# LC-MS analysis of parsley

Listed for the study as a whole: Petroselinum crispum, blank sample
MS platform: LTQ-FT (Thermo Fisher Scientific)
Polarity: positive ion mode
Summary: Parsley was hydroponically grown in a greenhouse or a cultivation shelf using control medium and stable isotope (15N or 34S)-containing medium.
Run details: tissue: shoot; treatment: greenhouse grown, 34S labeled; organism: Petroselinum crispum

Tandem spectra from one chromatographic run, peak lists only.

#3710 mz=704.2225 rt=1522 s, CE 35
|| m/e || int ||
|| 219.0057 || 664 ||
|| 287.0729 || 358 ||
|| 329.0143 || 185 ||
|| 347.1379 || 252 ||
|| 364.2394 || 107 ||
|| 365.0350 || 999 ||
|| 375.2075 || 139 ||
|| 450.8261 || 163 ||
|| 520.7096 || 451 ||
|| 650.7548 || 101 ||

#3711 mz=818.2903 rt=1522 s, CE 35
|| m/e || int ||
|| 287.1182 || 152 ||
|| 332.1588 || 336 ||
|| 346.9603 || 248 ||
|| 365.0306 || 744 ||
|| 415.0306 || 180 ||
|| 436.1495 || 999 ||
|| 478.5160 || 148 ||
|| 521.0749 || 326 ||
|| 651.0566 || 144 ||
|| 800.1457 || 709 ||

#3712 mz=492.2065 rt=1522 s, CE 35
|| m/e || int ||
|| 182.1106 || 504 ||
|| 330.2383 || 216 ||
|| 341.0535 || 999 ||
|| 379.9171 || 275 ||
|| 433.2132 || 213 ||
|| 438.2944 || 303 ||
|| 445.0621 || 233 ||
|| 456.2101 || 222 ||
|| 474.1098 || 831 ||
|| 475.4344 || 209 ||

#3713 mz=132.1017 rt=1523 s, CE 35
|| m/e || int ||
|| 85.9203 || 999 ||

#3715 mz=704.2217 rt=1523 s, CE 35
|| m/e || int ||
|| 218.9613 || 378 ||
|| 287.0779 || 306 ||
|| 328.9342 || 112 ||
|| 347.0289 || 252 ||
|| 364.8619 || 999 ||
|| 450.9457 || 167 ||
|| 521.0466 || 420 ||
|| 632.9699 || 144 ||
|| 650.9251 || 108 ||
|| 668.5052 || 100 ||

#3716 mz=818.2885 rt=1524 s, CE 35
|| m/e || int ||
|| 268.9461 || 241 ||
|| 287.0165 || 146 ||
|| 329.0858 || 138 ||
|| 347.0511 || 268 ||
|| 364.8955 || 999 ||
|| 396.8448 || 94 ||
|| 436.2440 || 595 ||
|| 451.1378 || 98 ||
|| 521.2717 || 188 ||
|| 800.5023 || 303 ||

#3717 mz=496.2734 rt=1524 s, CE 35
|| m/e || int ||
|| 236.8045 || 266 ||
|| 267.1483 || 315 ||
|| 303.1559 || 224 ||
|| 321.1934 || 226 ||
|| 335.0460 || 114 ||
|| 338.9789 || 245 ||
|| 356.0532 || 295 ||
|| 368.1565 || 110 ||
|| 477.9576 || 999 ||
|| 479.1133 || 194 ||

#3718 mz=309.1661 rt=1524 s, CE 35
|| m/e || int ||
|| 164.0494 || 32 ||
|| 224.0800 || 999 ||
|| 250.1208 || 48 ||
|| 291.0603 || 93 ||

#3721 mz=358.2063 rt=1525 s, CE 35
|| m/e || int ||
|| 151.0705 || 999 ||
|| 312.8818 || 132 ||
|| 340.3757 || 132 ||

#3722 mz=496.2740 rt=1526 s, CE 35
|| m/e || int ||
|| 166.9249 || 133 ||
|| 207.1291 || 112 ||
|| 237.0191 || 266 ||
|| 267.1055 || 356 ||
|| 302.7400 || 330 ||
|| 321.1382 || 360 ||
|| 338.8469 || 334 ||
|| 356.0301 || 113 ||
|| 477.4999 || 223 ||
|| 478.1463 || 999 ||

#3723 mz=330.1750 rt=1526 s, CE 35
|| m/e || int ||
|| 106.0723 || 31 ||
|| 149.0822 || 36 ||
|| 149.8596 || 41 ||
|| 151.0021 || 124 ||
|| 167.9602 || 164 ||
|| 294.9619 || 69 ||
|| 312.3613 || 999 ||
|| 313.0742 || 644 ||

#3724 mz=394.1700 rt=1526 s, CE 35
|| m/e || int ||
|| 132.0387 || 148 ||
|| 137.0591 || 132 ||
|| 178.9605 || 166 ||
|| 196.8918 || 999 ||
|| 215.2737 || 113 ||
|| 232.0639 || 225 ||
|| 352.3678 || 89 ||
|| 358.1272 || 209 ||
|| 358.7621 || 216 ||
|| 376.0600 || 191 ||
